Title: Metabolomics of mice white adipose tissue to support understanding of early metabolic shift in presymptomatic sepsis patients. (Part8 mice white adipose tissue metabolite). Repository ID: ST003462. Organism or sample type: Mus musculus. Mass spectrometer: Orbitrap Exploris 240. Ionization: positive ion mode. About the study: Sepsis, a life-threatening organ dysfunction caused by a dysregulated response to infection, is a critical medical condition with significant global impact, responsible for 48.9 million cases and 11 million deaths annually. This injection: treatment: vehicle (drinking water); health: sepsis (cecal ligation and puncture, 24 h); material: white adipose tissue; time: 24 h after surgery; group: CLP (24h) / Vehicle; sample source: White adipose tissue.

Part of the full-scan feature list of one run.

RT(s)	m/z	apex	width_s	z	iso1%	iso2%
113	255.145	3.6e5	3	-	-	-
113	97.028	3.6e5	3	-	-	-
113	374.214	2.7e5	3	-	-	-
113	207.097	2.4e5	3	-	-	-
113	216.140	2.3e5	3	-	-	-
113	140.143	2.0e5	3	-	-	-
114	180.069	1.3e6	3	1	7	-
114	383.105	3.8e5	3	-	-	-
114	88.039	3.4e5	3	-	-	-
114	267.137	1.1e6	3	-	-	-
114	246.156	1.0e6	3	1	7	-
114	134.081	8.7e5	3	1	6	-
114	369.250	4.2e5	7	1	22	-
114	185.128	3.7e5	8	2	23	-
114	73.969	2.9e5	14	-	-	-
114	74.060	2.7e5	5	-	-	-
115	114.091	2.9e5	12	-	-	-
116	130.050	1.8e6	3	1	5	-
116	84.044	7.4e5	3	-	-	-
116	132.958	3.0e5	45	-	-	-
117	246.181	7.2e5	4	1	12	-
117	173.092	5.7e5	4	1	7	4
117	145.050	4.8e5	6	1	8	-
117	375.199	2.6e5	4	1	15	-
118	217.068	1.5e6	4	1	8	-
118	180.087	4.5e5	4	-	-	-
118	276.166	2.5e5	4	-	-	-
118	85.028	2.3e5	4	-	-	-
119	223.148	5.7e5	3	2	17	-
119	114.091	2.6e5	4	-	-	-
119	163.060	2.0e5	4	-	-	-
119	272.172	3.4e5	4	-	-	-
119	212.139	3.2e5	3	-	-	-
120	146.027	2.2e5	4	-	-	-
121	231.170	9.2e5	4	1	11	-
121	130.086	2.6e5	4	1	6	-
121	388.230	8.3e5	4	1	16	-
121	114.091	2.7e5	14	-	-	-
121	317.218	2.6e5	4	1	16	-
121	264.873	2.4e5	11	-	-	-
122	117.959	1.4e6	20	-	-	-
122	233.149	7.0e5	3	1	12	-
122	317.193	2.2e5	4	1	13	-
122	263.889	2.1e5	11	-	-	-
123	118.086	1.0e6	6	-	-	-
123	232.166	5.2e5	5	1	9	-
125	102.055	3.0e5	4	-	-	-
125	189.073	3.6e5	6	1	6	-
126	190.964	9.7e5	4	-	-	-
126	203.103	2.4e5	14	1	10	-
126	144.958	2.3e5	4	-	-	-
126	162.969	2.3e5	4	-	-	-
127	264.101	6.3e5	3	1	9	-
127	484.117	5.1e5	5	1	16	9
127	81.053	2.0e5	7	-	-	-
128	146.117	2.5e5	5	1	13	-
129	161.130	2.8e5	4	-	-	-
129	147.076	4.1e5	4	-	-	-
129	230.113	3.8e5	4	1	11	-
129	268.127	1.9e5	3	-	-	-
130	189.123	2.8e5	4	1	11	-
131	113.060	2.0e5	83	-	-	-
132	118.086	9.8e5	8	-	-	-
132	201.123	2.1e5	4	1	11	-
134	112.051	1.2e6	5	1	4	-
134	308.064	3.5e5	5	1	9	-
135	235.640	3.2e5	5	2	20	-
138	186.112	3.5e5	5	1	11	-
140	249.983	4.2e5	4	1	7	9
140	353.029	3.8e5	4	-	-	-
140	102.055	2.7e5	4	-	-	-
140	352.021	2.1e5	3	-	-	-
141	278.153	2.8e5	4	1	12	-
143	118.086	9.3e5	7	-	-	-
144	274.187	1.8e6	5	1	12	-
144	237.090	2.0e5	4	-	-	-
146	88.076	2.4e5	65	-	-	-
146	118.086	9.3e5	11	-	-	-
146	114.091	2.6e5	63	-	-	-
149	161.092	1.3e6	4	1	6	-
149	260.197	9.3e5	4	1	13	-
149	362.010	3.1e5	4	1	14	9
149	179.048	2.6e5	4	-	-	-
149	90.055	2.1e5	4	-	-	-
152	276.167	2.1e5	4	1	8	-
156	218.114	5.2e5	5	1	9	-
156	200.103	4.4e5	4	1	10	-
156	201.087	3.7e5	4	1	11	-
157	84.044	7.8e5	4	1	5	-
159	306.159	3.0e5	5	1	14	5
160	86.096	2.3e5	6	1	4	-
160	116.071	3.3e5	6	1	6	-
164	229.155	6.0e5	6	1	13	-
166	118.086	9.2e5	26	-	-	-
166	89.964	7.9e5	83	-	-	-
166	269.161	7.3e5	4	1	12	-
166	135.969	4.4e5	110	-	-	-
166	69.045	3.5e5	81	-	-	-
167	217.129	2.5e5	5	1	8	-
168	124.039	5.1e5	4	1	7	-
171	133.050	3.4e5	4	-	-	-
171	187.058	3.6e5	4	1	8	-
171	150.076	2.7e5	5	1	5	-
171	248.124	2.1e5	7	1	11	-
175	310.176	3.1e5	5	1	18	-
176	215.648	4.1e5	6	2	16	-
180	317.151	2.3e5	7	2	25	-
184	118.086	9.2e5	5	-	-	-
185	72.081	5.0e5	5	1	4	-
186	204.087	4.0e5	6	1	9	-
190	212.113	4.1e5	5	1	8	-
190	163.060	2.8e5	5	1	7	-
191	117.959	1.6e6	62	-	-	-
191	118.086	8.8e5	5	-	-	-
193	263.889	2.5e5	99	-	-	-
195	306.159	8.8e5	5	1	10	4
196	118.086	9.4e5	16	-	-	-
197	117.959	1.6e6	39	-	-	-
197	191.103	4.3e5	4	1	8	-
199	74.096	2.5e5	122	-	-	-
200	139.050	6.0e5	5	1	6	-
200	266.075	4.3e5	6	1	9	-
200	278.117	4.2e5	5	1	10	5
200	73.969	3.1e5	67	-	-	-
202	251.106	4.9e5	6	1	11	5
207	88.076	2.3e5	35	-	-	-
208	389.214	2.7e5	6	1	13	-
208	114.091	2.6e5	39	-	-	-
209	246.145	5.8e5	6	1	11	-
209	313.310	2.1e5	292	-	-	-
211	201.087	2.7e5	5	1	12	-
212	152.057	7.3e5	5	1	6	-
212	72.081	2.7e5	6	-	-	-
212	205.118	2.5e5	5	1	15	-
213	175.108	8.2e5	5	1	7	1
214	107.070	3.1e5	5	1	5	-
214	89.060	1.9e5	7	-	-	-
216	89.964	8.1e5	49	-	-	-
217	176.972	2.2e5	147	-	-	-
221	136.062	6.3e5	5	1	5	-
221	317.193	2.9e5	6	1	12	-
221	118.086	9.0e5	11	-	-	-
221	264.873	3.3e5	88	-	-	-
224	186.058	2.8e5	7	1	10	5
226	246.145	9.7e5	5	1	10	-
227	86.096	1.0e6	2	-	-	-
230	232.027	5.7e5	6	1	7	11
230	69.070	4.3e5	5	1	6	-
230	116.107	1.4e6	6	1	6	-
230	87.100	5.9e5	5	-	-	-
230	447.203	2.8e5	3	1	44	-
233	118.086	9.2e5	4	-	-	-
233	218.139	5.9e5	6	1	10	-
239	117.959	1.5e6	26	1	3	-
239	118.086	1.0e6	9	-	-	-
239	375.235	7.0e5	6	1	16	2
240	97.162	2.8e5	2	-	-	-
240	73.969	3.1e5	48	-	-	-
240	260.124	2.5e5	5	1	11	-
241	242.089	6.5e5	5	1	9	12
241	114.091	2.3e5	3	-	-	-
242	189.123	8.7e5	4	1	10	-
242	477.391	2.6e5	4	1	44	-
242	191.103	2.5e5	5	1	8	-
242	95.153	1.3e6	5	1	5	3
244	260.172	6.3e5	6	1	10	-
244	140.152	3.5e5	5	-	-	-
245	118.086	1.2e6	7	-	-	-
245	114.091	2.4e5	4	-	-	-
246	89.964	6.6e5	10	-	-	-
247	168.065	1.7e6	6	1	9	-
247	69.045	4.1e5	58	-	-	-
247	86.096	1.5e6	2	-	-	-
250	345.224	1.7e6	5	1	16	2
250	162.956	2.5e5	116	-	-	-
251	502.130	2.9e5	5	2	48	-
251	317.182	2.8e5	5	1	15	-
251	278.135	2.0e5	5	-	-	-
251	277.024	1.9e5	6	-	-	-
251	232.027	1.4e6	5	1	8	11
251	87.100	1.3e6	5	-	-	-
251	447.202	8.0e5	5	-	-	-
251	317.116	7.3e5	4	1	14	21
251	448.210	7.2e5	4	1	22	6
251	578.297	4.4e5	5	1	38	8
251	763.311	4.3e5	4	1	60	19
251	363.121	4.3e5	4	1	17	-
251	474.666	2.4e5	4	2	81	-
251	894.406	2.3e5	4	1	43	-
252	362.113	2.0e5	5	-	-	-
253	221.095	1.0e6	4	1	9	4
253	477.298	2.4e5	3	2	57	-
253	237.090	4.8e5	4	1	7	-
254	118.086	9.1e5	5	-	-	-
254	232.129	5.4e5	3	-	-	-
254	143.081	4.0e5	3	-	-	-
254	132.958	2.7e5	6	-	-	-
255	219.134	1.5e6	4	1	10	-
255	268.140	6.6e5	3	1	12	-
256	148.977	2.1e5	77	-	-	-
257	295.066	1.0e6	3	1	10	-
257	138.043	6.1e5	4	1	7	-
257	90.055	3.9e5	4	-	-	-
257	175.002	3.3e5	4	-	-	-
257	236.971	2.2e5	3	-	-	-
257	118.966	2.0e5	41	-	-	-
257	132.066	1.9e5	4	-	-	-
257	69.045	3.7e5	8	-	-	-
257	331.209	1.9e5	3	-	-	-
258	335.006	5.5e5	5	1	13	44
258	248.149	3.4e5	3	-	-	-
258	114.091	2.7e5	12	-	-	-
259	376.717	2.0e5	2	-	-	-
259	193.064	4.7e5	3	-	-	-
259	382.717	3.9e5	3	2	47	-
259	374.203	1.9e5	3	-	-	-
260	181.026	3.9e5	3	-	-	-
261	167.091	6.2e5	5	1	6	-
262	345.250	2.9e5	3	-	-	-
262	319.140	2.5e5	4	-	-	-
262	139.050	4.4e5	3	-	-	-
262	146.118	4.0e5	8	1	9	-
262	192.102	2.9e5	3	-	-	-
262	121.040	2.9e5	3	-	-	-
263	262.129	1.8e6	3	1	14	-
263	117.959	1.4e6	72	-	-	-
263	250.080	8.3e5	4	1	10	-
263	200.128	7.3e5	3	-	-	-
263	86.096	6.7e5	3	-	-	-
263	152.107	5.6e5	6	1	11	-
263	517.110	4.6e5	3	-	-	-
263	369.213	2.6e5	10	1	24	-
263	206.048	2.2e5	6	-	-	-
263	251.166	2.0e5	3	-	-	-
263	364.137	1.9e5	3	-	-	-
264	264.101	5.3e5	4	1	13	-
264	453.173	3.9e5	3	-	-	-
264	499.195	3.8e5	2	-	-	-
264	477.170	3.1e5	3	-	-	-
264	113.048	2.2e5	3	-	-	-
264	269.113	8.9e5	3	-	-	-
264	403.230	8.6e5	3	-	-	-
264	246.145	8.2e5	4	1	10	-
264	282.006	5.9e5	3	-	-	-
264	119.049	3.4e5	3	-	-	-
264	294.682	2.8e5	3	-	-	-
264	229.118	2.0e5	4	-	-	-
264	280.169	1.9e5	3	-	-	-
265	123.044	6.9e5	3	-	-	-
265	147.044	5.6e5	3	-	-	-
265	189.073	5.1e5	10	1	6	-
265	219.080	5.0e5	3	-	-	-
265	204.063	2.9e5	3	-	-	-
266	205.118	3.5e5	3	1	10	-
266	289.151	3.1e5	3	-	-	-
266	187.108	2.6e5	3	-	-	-
266	207.080	8.9e5	3	1	9	-
266	409.282	6.3e5	3	3	57	-
266	656.226	4.9e5	3	3	94	-
266	656.059	3.5e5	3	3	165	-
266	279.677	3.5e5	3	-	-	-
266	787.269	3.2e5	4	-	-	-
266	787.470	3.2e5	3	-	-	-
266	388.231	3.0e5	3	-	-	-
266	787.671	2.9e5	3	-	-	-
267	104.053	8.7e5	2	1	4	-
267	233.113	4.3e5	3	-	-	-
267	258.181	2.7e5	2	-	-	-
267	309.190	2.1e5	3	2	31	-
267	500.606	2.0e5	2	-	-	-
268	345.224	1.4e6	3	1	16	-
268	241.155	1.0e6	37	-	-	-
268	310.176	1.2e6	4	1	17	-
268	258.108	7.8e5	3	-	-	-
268	173.092	2.0e5	5	-	-	-
269	186.076	1.2e6	3	1	7	-
269	258.095	6.7e5	3	-	-	-
269	126.055	4.6e5	3	-	-	-
269	144.065	3.4e5	4	-	-	-
269	138.055	2.7e5	3	-	-	-
269	168.065	1.9e5	3	-	-	-
270	260.197	1.7e6	3	1	13	-
270	152.057	1.6e6	3	-	-	-
270	374.149	1.2e6	3	-	-	-
270	388.255	1.1e6	3	1	23	-
270	348.070	8.6e5	3	-	-	-
270	334.161	5.8e5	3	-	-	-
270	74.060	4.9e5	6	-	-	-
270	318.177	3.6e5	3	-	-	-
270	489.254	2.9e5	3	-	-	-
271	308.081	1.4e6	3	-	-	-
271	667.078	1.3e6	3	1	29	-
271	383.198	9.3e5	2	-	-	-
271	227.103	6.8e5	3	-	-	-
271	217.118	6.3e5	3	-	-	-
271	403.230	5.6e5	2	1	17	-
271	130.050	4.9e5	3	-	-	-
271	381.213	4.8e5	3	-	-	-
271	356.193	3.2e5	2	-	-	-
271	375.223	3.1e5	3	-	-	-
271	397.207	2.6e5	3	-	-	-
271	374.240	2.5e5	3	-	-	-
271	289.151	1.8e6	3	-	-	-
271	249.108	7.1e5	3	-	-	-
271	292.685	3.7e5	3	-	-	-
271	272.124	3.5e5	4	-	-	-
272	377.197	7.5e5	3	-	-	-
272	213.134	5.0e5	3	2	16	-
272	502.262	3.3e5	3	1	24	-
272	246.145	2.2e5	3	-	-	-
272	345.207	2.2e5	6	-	-	-
272	407.207	2.0e5	6	-	-	-
273	698.076	1.2e6	3	-	-	-
273	698.410	6.0e5	3	-	-	-
273	357.711	5.5e5	3	2	37	-
273	598.351	5.2e5	3	-	-	-
273	837.689	4.0e5	3	-	-	-
273	837.489	3.8e5	3	-	-	-
273	598.638	3.5e5	3	-	-	-
273	837.890	2.6e5	3	-	-	-
273	706.894	2.3e5	3	2	57	-
273	598.208	2.0e5	3	-	-	-
273	187.108	1.7e6	3	-	-	-
273	697.908	1.0e6	3	3	91	-
273	248.149	7.4e5	3	-	-	-
273	575.315	6.6e5	2	1	31	-
273	431.261	6.5e5	3	-	-	-
273	262.153	5.9e5	2	2	28	-
273	598.495	5.4e5	3	-	-	-
273	697.741	4.8e5	3	1	29	-
273	837.289	3.4e5	3	-	-	-
273	598.781	3.0e5	3	-	-	-
273	707.062	2.4e5	3	-	-	-
273	346.172	2.2e5	3	-	-	-
274	175.023	6.1e5	3	-	-	-
274	154.025	3.9e5	3	-	-	-
274	252.965	3.9e5	3	-	-	-
274	233.642	2.8e5	6	-	-	-
274	317.218	2.2e5	3	-	-	-
275	290.135	3.3e5	5	-	-	-
275	658.358	2.3e5	4	-	-	-
275	229.118	1.1e6	3	-	-	-
275	297.108	6.6e5	3	-	-	-
275	287.682	5.5e5	3	-	-	-
275	621.783	2.6e5	3	-	-	-
275	208.653	2.2e5	5	-	-	-
275	307.169	1.9e5	4	-	-	-
276	104.071	1.1e6	3	-	-	-
276	274.213	9.9e5	4	1	14	-
276	381.230	8.1e5	3	2	39	-
276	262.140	3.9e5	4	-	-	-
276	347.229	3.8e5	3	-	-	-
276	319.161	3.4e5	3	-	-	-
276	254.489	3.2e5	3	-	-	-
276	562.277	2.5e5	2	-	-	-
277	468.220	1.1e6	3	1	21	-
277	392.916	6.4e5	3	3	57	-
277	266.172	4.7e5	2	-	-	-
277	275.160	4.2e5	3	-	-	-
277	588.870	3.8e5	3	2	79	-
277	310.511	3.6e5	3	-	-	-
277	374.240	3.0e5	3	-	-	-
277	283.033	2.9e5	2	-	-	-
277	345.002	2.8e5	2	-	-	-
277	247.645	2.7e5	2	-	-	-
277	215.139	2.7e5	3	-	-	-
277	118.123	2.6e5	3	-	-	-
277	435.202	2.5e5	3	-	-	-
277	133.050	2.4e5	2	-	-	-
277	347.156	2.3e5	3	-	-	-
277	150.058	6.4e5	3	-	-	-
277	351.704	3.7e5	3	-	-	-
277	217.118	3.2e5	3	-	-	-
277	402.247	3.0e5	4	-	-	-
277	338.075	2.7e5	3	-	-	-
277	292.143	1.9e5	4	-	-	-
278	219.098	1.3e6	3	-	-	-
278	241.079	9.3e5	3	-	-	-
278	130.050	8.7e5	3	-	-	-
278	201.087	4.1e5	3	-	-	-
278	258.108	3.9e5	3	-	-	-
278	126.066	3.3e5	3	-	-	-
278	116.071	2.5e5	4	-	-	-
278	265.674	2.4e5	3	-	-	-
278	700.244	2.0e5	6	2	48	-
278	102.055	1.9e5	3	-	-	-
279	331.234	1.2e6	3	-	-	-
279	222.656	1.0e6	3	2	20	-
279	232.129	1.2e6	3	-	-	-
279	214.119	1.0e6	3	-	-	-
279	215.103	8.3e5	4	1	12	-
279	261.090	5.6e5	3	-	-	-
279	287.669	5.5e5	3	-	-	-
279	389.240	2.3e5	5	-	-	-
279	446.224	2.1e5	4	-	-	-
279	462.233	1.9e5	3	-	-	-
280	196.181	4.2e5	3	-	-	-
280	86.060	2.8e5	4	-	-	-
281	379.201	5.2e5	3	-	-	-
281	778.662	2.9e5	3	-	-	-
